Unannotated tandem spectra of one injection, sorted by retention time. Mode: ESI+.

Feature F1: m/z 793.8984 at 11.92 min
117.0962[40],453.2971[23],467.3138[26],482.3233[27]
511.3408[22],525.3586[26],744.8482[72],745.1821[100]
745.5126[67],745.8547[31]

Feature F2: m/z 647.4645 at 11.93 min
157.1261[66],175.1343[61],359.2323[56],475.3101[59]
482.3160[71],533.3542[54],533.8552[59],644.9323[100]
645.1915[95],645.4308[80]

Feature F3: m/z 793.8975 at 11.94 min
117.0965[26],424.2749[30],438.2913[27],453.2976[31]
496.3358[31],511.3385[25],744.8494[80],745.1827[100]
745.5168[64],745.8547[28]

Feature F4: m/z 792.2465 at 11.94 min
117.0959[27],424.2771[31],438.2890[24],453.2938[27]
511.3359[28],569.3831[32],744.8479[77],745.1783[100]
745.5165[64],745.8575[30]

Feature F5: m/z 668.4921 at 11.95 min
226.9552[58],409.2695[59],438.2871[51],525.3563[46]
554.3788[49],563.3652[43],648.6903[44],665.9646[83]
666.2125[76],666.4590[100]

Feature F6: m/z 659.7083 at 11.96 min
117.0959[86],438.2940[61],460.3027[65],467.3135[85]
489.3226[61],496.3363[97],512.3248[61],525.3536[85]
554.3775[100],570.3716[57]

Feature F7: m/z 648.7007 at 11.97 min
395.2526[68],402.2622[66],446.2895[65],453.2963[81]
482.3218[65],482.8232[63],490.3217[84],555.3633[65]
591.3951[76],646.4280[100]

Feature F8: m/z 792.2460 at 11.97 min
117.0954[44],175.1378[46],424.2784[35],438.2919[41]
453.2988[53],467.3105[38],737.5067[42],744.8459[66]
745.1826[100],745.5223[60]

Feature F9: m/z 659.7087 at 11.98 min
389.2552[73],431.2895[92],432.2777[74],438.2892[89]
454.2872[67],467.3137[68],496.3341[97],525.3553[72]
554.3784[100],653.4080[65]

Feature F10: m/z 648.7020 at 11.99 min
133.0910[78],380.2479[80],402.2604[75],447.3006[75]
490.3142[77],496.3306[100],525.3536[90],554.3750[94]
646.4266[88],646.9263[84]

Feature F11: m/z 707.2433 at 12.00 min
117.0953[98],410.2602[85],446.2938[77],461.3000[90]
475.3105[96],541.3469[81],606.4019[80],670.4555[94]
703.7158[79],704.4692[100]

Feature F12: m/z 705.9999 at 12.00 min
158.9714[43],226.9547[81],670.4536[44],685.9684[38]
702.7299[60],703.4655[68],703.7197[100],703.9710[56]
704.2278[50],704.4782[39]

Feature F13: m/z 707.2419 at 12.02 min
133.0892[64],446.2891[100],475.3079[67],482.3135[64]
504.3300[64],519.3346[69],555.3646[65],703.7209[75]
704.4736[66],705.4661[91]

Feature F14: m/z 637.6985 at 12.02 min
158.9673[60],226.9543[100],373.2404[20],424.2757[30]
438.2980[22],497.3310[20],511.3341[26],518.3490[26]
612.4067[22],634.4261[48]

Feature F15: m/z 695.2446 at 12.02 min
117.0959[36],226.9548[28],475.3134[39],681.4583[33]
691.9731[41],692.4573[72],692.7158[100],692.9660[84]
693.2173[65],693.4651[42]

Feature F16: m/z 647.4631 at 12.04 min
99.0866[68],432.2704[87],438.2919[98],490.3156[67]
496.3323[100],505.3405[68],525.8522[93],548.3570[97]
554.3744[81],583.3953[69]

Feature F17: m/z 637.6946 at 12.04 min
90.9820[45],117.0962[38],158.9660[62],226.9539[100]
409.2650[36],424.2720[33],438.2873[29],467.3097[46]
482.8153[30],569.3779[32]

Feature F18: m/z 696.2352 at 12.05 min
99.0859[57],117.0947[48],226.9525[48],446.2889[66]
659.4465[49],659.6865[50],681.7119[55],681.9604[62]
692.7226[77],692.9692[100]

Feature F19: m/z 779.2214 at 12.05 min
117.0950[72],402.2646[72],431.2833[76],438.2923[88]
447.2958[77],460.3046[92],467.3091[100],496.3322[68]
518.3436[69],547.3650[84]

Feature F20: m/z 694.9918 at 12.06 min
117.0938[37],226.9534[37],519.3319[36],555.3649[41]
691.7229[40],691.9773[35],692.4644[67],692.7124[66]
692.9645[100],693.4590[38]

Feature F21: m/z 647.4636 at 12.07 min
117.0955[69],431.2801[54],438.2898[100],461.2950[61]
467.3112[83],467.8107[58],496.3312[72],519.3329[70]
525.3528[83],548.3511[55]

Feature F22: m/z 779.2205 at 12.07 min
117.0954[72],402.2620[72],431.2808[100],438.2880[84]
460.3022[90],489.3235[75],496.3315[81],518.3450[96]
547.3632[76],737.5019[73]

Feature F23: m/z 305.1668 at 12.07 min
91.0602[34],212.2415[61],303.1432[100]

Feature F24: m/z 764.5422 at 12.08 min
117.0959[41],380.2473[45],409.2697[44],438.2890[54]
467.3103[72],496.3299[49],525.3528[42],744.8443[96]
745.1833[100],745.5154[61]

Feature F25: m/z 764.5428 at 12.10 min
409.2695[62],438.2908[65],447.2939[66],467.3124[69]
496.3324[76],525.3547[64],679.4601[63],744.8484[82]
745.1836[100],745.5179[68]

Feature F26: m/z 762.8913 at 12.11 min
117.0961[70],409.2699[81],438.2914[84],467.3105[100]
496.3329[71],505.3357[76],737.5012[71],744.8469[82]
745.1817[83],759.8595[90]

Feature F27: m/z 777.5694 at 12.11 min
117.0953[86],175.1369[79],409.2694[69],431.2821[78]
438.2938[79],460.3015[92],467.3136[74],489.3230[86]
496.3351[75],518.3455[100]

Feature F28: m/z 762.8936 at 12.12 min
175.1367[57],389.2526[57],409.2690[74],438.2926[80]
447.2955[60],467.3138[100],496.3325[71],505.3379[56]
525.3540[67],737.5025[60]

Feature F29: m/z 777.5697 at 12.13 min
117.0961[98],402.2638[72],431.2834[85],438.2904[90]
447.2945[72],460.3018[83],467.3120[100],489.3247[82]
496.3346[83],737.5046[93]

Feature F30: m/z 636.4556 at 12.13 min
226.9547[100],409.2663[40],409.7708[33],431.2807[37]
438.2905[39],467.3143[35],497.3266[34],525.3541[34]
526.3419[40],554.3710[32]

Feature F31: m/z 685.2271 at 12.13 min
117.0961[61],359.2251[59],424.2757[69],504.3370[55]
533.3439[56],555.3651[67],591.3955[59],681.7083[98]
681.9553[100],682.2094[76]

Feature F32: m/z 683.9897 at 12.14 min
175.1388[45],410.2639[36],439.2787[36],511.3382[37]
680.4705[38],680.7175[59],680.9711[40],681.4597[100]
681.7106[68],681.9592[70]

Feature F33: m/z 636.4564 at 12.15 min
117.0962[57],226.9551[100],410.2561[57],438.2889[77]
467.3102[72],497.3200[58],525.3545[78],554.3721[60]
555.3694[77],634.4252[62]

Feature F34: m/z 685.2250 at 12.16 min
117.0953[99],133.0909[79],157.1261[74],388.2462[76]
468.2997[71],475.3046[78],519.3319[77],540.3612[67]
681.7074[100],681.9548[77]

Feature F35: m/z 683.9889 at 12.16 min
117.0959[62],175.1372[55],410.2641[63],453.2933[62]
497.3221[73],680.4590[66],680.7257[79],681.4544[100]
681.7063[94],681.9561[91]

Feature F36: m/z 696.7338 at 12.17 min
117.0954[33],175.1358[40],417.2657[31],438.2923[38]
446.2885[33],496.3351[34],511.3355[32],533.3452[35]
694.9749[63],695.2303[100]

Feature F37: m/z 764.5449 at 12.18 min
380.2489[61],409.2695[91],438.2908[100],447.2943[79]
467.3114[95],496.3322[98],525.3527[88],554.3738[60]
679.4611[67],737.5026[71]

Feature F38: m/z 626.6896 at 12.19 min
90.9818[37],216.9245[38],226.9547[100],233.1778[35]
388.2465[38],446.2917[51],453.2997[44],525.3462[30]
562.3667[36],576.3758[32]

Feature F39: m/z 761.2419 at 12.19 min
380.2501[68],409.2700[72],438.2893[100],447.2935[75]
467.3118[98],496.3319[93],525.3531[79],554.3737[63]
621.4186[61],737.5008[73]

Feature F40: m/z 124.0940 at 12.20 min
62.9362[4],80.0565[4],83.0659[31],106.0708[9]
107.0649[4],107.0794[8],121.0951[10],122.1018[18]
124.0914[100]

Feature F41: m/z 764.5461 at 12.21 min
380.2490[55],409.2688[71],438.2901[90],447.2942[60]
467.3082[100],496.3323[76],525.3523[75],621.4180[50]
679.4595[53],737.5005[51]

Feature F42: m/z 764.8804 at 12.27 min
117.0959[85],175.1361[76],226.9545[85],409.2693[81]
438.2876[72],447.2914[70],467.3123[99],496.3322[100]
563.3734[68],737.5055[68]

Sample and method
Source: Mus musculus
Mass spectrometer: impact
Material: feces
Latitude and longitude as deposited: 32.84 N, 117.26 W
Treatment: Trypanosoma cruzi infection (CL+Luc)
Extract: 50% methanol
Method: LC-MS C18 positive ESI, maXis Impact
Infection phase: post
Health: Chagas disease (infected)
Time: day 49 post-infection
